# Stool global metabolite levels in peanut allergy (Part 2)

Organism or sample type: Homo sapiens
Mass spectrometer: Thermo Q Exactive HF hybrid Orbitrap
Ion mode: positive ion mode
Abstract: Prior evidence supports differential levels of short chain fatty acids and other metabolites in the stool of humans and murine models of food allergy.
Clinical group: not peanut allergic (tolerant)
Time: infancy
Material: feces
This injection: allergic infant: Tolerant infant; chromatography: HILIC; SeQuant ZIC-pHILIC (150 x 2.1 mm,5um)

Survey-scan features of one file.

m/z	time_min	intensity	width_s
226.1255	11.55	1.7e5	15
267.0957	11.55	1.7e5	12
226.0698	11.55	1.7e5	10
219.0985	11.55	1.0e5	17
196.0812	11.55	9.9e4	10
174.0880	11.55	9.7e4	12
130.0869	11.55	9.6e4	21
293.0825	11.55	8.7e4	12
190.1190	11.57	5.4e5	11
171.1132	11.57	3.2e5	24
171.1496	11.57	1.8e5	17
146.9808	11.57	1.8e5	13
215.0923	11.57	1.6e5	12
74.0972	11.57	1.5e5	33
84.0814	11.57	1.5e5	8
90.0707	11.57	1.0e5	14
219.0963	11.57	8.6e4	17
184.1082	11.59	1.8e5	13
122.5866	11.59	1.5e5	13
144.1024	11.59	9.8e4	17
203.0533	11.61	3.6e5	5
136.5898	11.61	3.1e5	17
184.1088	11.61	1.6e5	13
150.0587	11.61	1.4e5	12
169.1340	11.61	1.4e5	16
215.0906	11.61	1.3e5	13
202.0695	11.61	1.2e5	9
116.0710	11.63	4.7e5	22
164.0672	11.63	3.0e5	21
133.0613	11.63	1.3e5	9
141.0662	11.63	9.5e4	25
169.0977	11.63	9.4e4	16
161.0925	11.63	8.8e4	12
132.0769	11.66	3.0e5	11
104.0899	11.66	2.8e5	6
245.1119	11.66	2.6e5	24
202.0717	11.66	2.2e5	10
272.1727	11.66	1.9e5	14
276.1175	11.66	1.8e5	14
162.0765	11.66	1.6e5	15
70.0658	11.66	1.1e5	12
174.5581	11.66	9.7e4	10
178.1080	11.66	9.0e4	24
175.6599	11.66	8.9e4	9
132.0773	11.68	3.2e5	10
148.0276	11.68	2.7e5	12
170.0419	11.68	1.0e5	5
245.1142	11.72	2.8e5	28
175.1505	11.72	2.6e5	8
272.1702	11.72	1.7e5	19
146.9810	11.72	1.7e5	8
197.0888	11.72	1.7e5	19
192.0246	11.72	1.4e5	12
303.2009	11.72	8.5e4	13
136.0640	11.72	8.4e4	7
144.9826	11.74	4.8e5	8
176.1031	11.74	4.6e5	6
104.0509	11.74	4.1e5	6
152.1285	11.74	2.3e5	16
197.0904	11.74	2.1e5	16
170.0428	11.74	1.9e5	15
236.1116	11.74	1.6e5	15
315.1598	11.74	1.5e5	14
386.1936	11.74	1.2e5	10
89.0554	11.74	9.7e4	8
352.2249	11.74	9.4e4	9
292.0856	11.74	8.7e4	10
236.1136	11.76	2.0e5	13
148.0924	11.76	1.4e5	13
203.1381	11.76	1.3e5	18
104.0330	11.79	3.2e5	13
103.8200	11.79	2.7e5	5
315.1566	11.79	1.8e5	15
436.1822	11.79	1.7e5	8
203.1397	11.79	1.3e5	15
158.0442	11.79	1.1e5	12
435.1897	11.81	4.5e5	18
104.0578	11.81	2.1e5	16
104.0538	11.81	2.0e5	10
171.1133	11.81	1.9e5	12
352.2217	11.81	1.6e5	7
158.0453	11.81	1.6e5	7
123.0407	11.83	3.7e5	35
103.8388	11.83	2.6e5	14
104.3041	11.83	2.1e5	7
104.1461	11.83	8.6e4	10
103.8191	11.86	5.9e5	10
87.0593	11.86	4.7e5	17
86.0750	11.86	4.0e5	17
207.1349	11.86	1.9e5	10
96.2286	11.86	1.7e5	6
107.8821	11.86	1.3e5	7
159.0707	11.86	9.6e4	25
118.0724	11.89	4.8e5	16
104.3240	11.89	4.3e5	12
360.1482	11.89	1.1e5	21
83.0498	11.91	5.7e5	19
82.0658	11.91	5.0e5	21
104.3232	11.91	2.4e5	25
77.8298	11.91	1.1e5	14
